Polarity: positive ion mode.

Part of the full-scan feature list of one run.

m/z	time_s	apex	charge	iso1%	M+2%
259.143	378	6.1e3	-	-	-
619.264	378	4.8e3	1	40	-
664.724	378	4.1e3	-	-	-
450.357	378	4.1e3	-	-	-
987.568	378	2.2e4	1	45	-
993.122	378	5.4e3	1	44	-
260.658	378	5.3e3	-	-	-
752.943	378	5.0e3	1	42	-
343.193	378	3.6e3	2	36	-
269.160	378	1.6e4	-	-	-
482.737	378	1.1e4	2	46	-
566.291	378	8.0e3	-	-	-
366.336	378	7.7e3	1	31	-
270.144	378	6.6e3	-	-	-
336.219	378	5.9e3	-	-	-
685.390	378	5.4e3	1	36	-
664.245	378	5.2e3	-	-	-
296.056	378	4.8e3	-	-	-
783.964	378	4.5e3	2	85	-
540.317	378	3.8e3	-	-	-
362.519	378	3.8e3	3	57	-
200.972	378	3.5e3	-	-	-
259.658	379	2.3e4	2	40	-
289.177	379	2.0e4	2	41	-
500.681	379	2.0e4	-	-	-
500.851	379	1.9e4	-	-	-
502.106	379	1.8e4	-	-	-
177.957	379	1.7e4	-	-	-
258.643	379	1.6e4	-	-	-
991.989	379	1.6e4	-	-	-
525.298	379	1.6e4	2	45	-
517.313	379	1.5e4	2	33	-
534.790	379	1.4e4	1	33	-
351.200	379	1.4e4	3	70	-
374.189	379	1.3e4	2	40	-
499.471	379	1.2e4	-	-	-
277.665	379	1.2e4	-	-	-
522.794	379	1.0e4	1	32	-
521.637	379	1.0e4	3	70	-
499.581	379	1.0e4	-	-	-
342.336	379	9.6e3	1	27	-
788.984	379	8.7e3	2	98	-
997.677	379	8.2e3	1	44	-
543.273	379	8.1e3	2	51	-
268.318	379	8.1e3	-	-	-
771.962	379	7.6e3	2	80	-
595.258	379	7.3e3	1	30	-
763.263	379	7.2e3	2	74	-
148.532	379	6.3e3	-	-	-
140.543	379	5.9e3	-	-	-
926.511	379	5.7e3	1	47	-
159.946	379	5.5e3	-	-	-
326.110	379	5.4e3	2	40	-
564.772	379	5.3e3	-	-	-
730.403	379	5.3e3	2	68	-
773.967	379	5.2e3	2	85	-
298.142	379	5.0e3	-	-	-
268.824	379	4.9e3	-	-	-
789.981	379	4.6e3	-	-	-
136.930	379	4.6e3	-	-	-
314.028	379	4.1e3	-	-	-
792.439	379	4.0e3	2	80	-
552.263	379	4.0e3	-	-	-
648.452	379	3.8e3	-	-	-
295.641	379	3.5e3	-	-	-
269.647	379	2.1e4	-	-	-
797.476	379	1.7e4	2	86	-
557.798	379	1.7e4	2	45	-
565.782	379	1.4e4	1	16	-
805.464	379	1.3e4	2	92	-
297.149	379	1.1e4	-	-	-
557.288	379	8.7e3	-	-	-
503.348	379	7.6e3	-	-	-
796.973	379	6.9e3	-	-	-
516.047	379	6.9e3	-	-	-
641.364	379	6.7e3	-	-	-
291.617	379	6.7e3	2	37	-
275.634	379	5.2e3	-	-	-
143.953	379	4.9e3	-	-	-
290.176	379	4.7e3	-	-	-
297.647	379	3.8e3	-	-	-
791.952	379	3.7e3	-	-	-
317.609	379	3.6e3	-	-	-
598.280	379	1.3e4	-	-	-
602.273	379	1.0e4	-	-	-
603.409	379	9.9e3	-	-	-
475.217	379	7.9e3	-	-	-
620.690	379	4.7e3	-	-	-
321.185	379	3.7e3	-	-	-
327.120	379	3.7e3	-	-	-
301.633	380	2.0e4	2	39	-
318.614	380	9.7e3	2	30	-
665.260	380	5.4e3	1	43	-
519.557	380	4.3e3	-	-	-
296.619	380	4.3e3	-	-	-
318.118	380	9.7e3	-	-	-
775.983	380	8.5e3	2	89	-
586.304	380	7.9e3	-	-	-
665.251	380	5.2e3	1	44	-
619.256	380	4.8e3	-	-	-
570.267	380	4.6e3	-	-	-
304.609	380	3.6e3	-	-	-
603.294	380	2.2e4	-	-	-
559.382	380	1.4e4	-	-	-
778.987	380	4.0e3	2	96	-
576.655	381	1.1e4	-	-	-
240.099	381	7.7e3	-	-	-
604.438	381	6.4e3	-	-	-
618.246	381	5.5e3	-	-	-
485.262	381	3.9e3	-	-	-
522.589	381	2.0e4	-	-	-
299.168	381	5.3e3	-	-	-
321.209	381	4.1e3	-	-	-
629.315	381	3.6e3	-	-	-
606.307	381	1.3e4	1	29	-
560.412	381	1.2e4	1	25	-
532.618	381	1.2e4	-	-	-
365.136	381	9.0e3	1	28	-
553.313	381	8.1e3	1	27	-
322.630	381	7.2e3	-	-	-
399.250	382	2.1e4	-	-	-
516.386	382	1.8e4	1	27	-
488.583	382	8.5e3	-	-	-
255.140	382	3.9e3	-	-	-
400.549	382	8.2e3	-	-	-
509.286	382	7.9e3	1	23	-
435.297	382	7.3e3	-	-	-
82.017	382	4.1e3	-	-	-
472.360	382	2.5e4	-	-	-
465.259	382	7.0e3	1	18	-
315.180	382	5.2e3	-	-	-
437.198	382	4.5e3	-	-	-
377.209	382	3.7e3	-	-	-
449.501	382	3.6e3	-	-	-
227.127	382	3.5e3	-	-	-
428.333	383	2.1e4	-	-	-
271.154	383	1.1e4	1	20	-
405.463	383	5.7e3	-	-	-
198.939	383	4.3e3	-	-	-
337.272	383	7.8e3	1	24	-
239.966	383	6.4e3	-	-	-
356.278	383	6.4e3	-	-	-
408.292	383	4.3e3	-	-	-
142.976	383	2.3e4	-	-	-
317.208	383	2.0e4	1	18	-
112.977	383	1.1e4	-	-	-
384.307	383	1.0e4	1	24	-
547.233	383	5.2e3	1	25	-
84.959	384	2.2e4	-	-	-
81.520	384	2.0e4	-	-	-
473.265	384	7.5e3	1	28	-
232.927	384	4.9e3	-	-	-
463.261	384	3.8e3	1	32	-
126.994	384	3.7e3	-	-	-
167.011	384	9.7e3	-	-	-
184.002	384	8.3e3	-	-	-
255.945	384	8.2e3	-	-	-
272.933	384	5.6e3	-	-	-
531.265	384	4.7e3	1	30	-
303.230	384	3.9e3	-	-	-
143.996	384	1.4e4	-	-	-
128.019	384	5.9e3	-	-	-
761.589	384	4.2e3	-	-	-
399.770	384	3.8e3	-	-	-
165.045	384	3.6e3	-	-	-
160.985	384	3.6e3	-	-	-
327.248	385	5.0e3	-	-	-
572.367	385	3.5e3	-	-	-
301.075	385	3.4e3	-	-	-
316.229	386	6.8e3	-	-	-
284.330	386	9.8e3	1	22	-
536.226	386	5.9e3	-	-	-
581.250	386	4.2e3	-	-	-
586.238	386	3.5e3	-	-	-
278.604	386	6.3e3	-	-	-
470.383	386	3.6e3	-	-	-
510.355	386	3.4e3	-	-	-
480.705	387	1.8e4	-	-	-
251.642	387	1.2e4	2	36	-
498.229	387	1.1e4	-	-	-
459.243	387	9.4e3	-	-	-
457.202	387	8.9e3	-	-	-
301.609	387	5.7e3	-	-	-
480.817	387	3.6e3	-	-	-
539.278	387	8.8e3	2	51	-
308.294	387	6.9e3	-	-	-
531.292	387	4.9e3	-	-	-
512.315	387	8.3e3	2	74	-
372.346	387	5.9e3	1	25	-
645.276	387	5.4e3	1	40	-
508.753	387	3.8e3	-	-	-
955.541	388	7.3e3	1	43	-
368.350	388	4.2e3	-	-	-
757.922	388	3.9e3	2	86	-
623.297	388	2.5e4	1	25	-
289.658	388	2.4e4	2	31	-
478.277	388	1.9e4	2	40	-
544.757	388	1.7e4	-	-	-
533.841	388	1.6e4	2	36	-
528.361	388	1.4e4	-	-	-
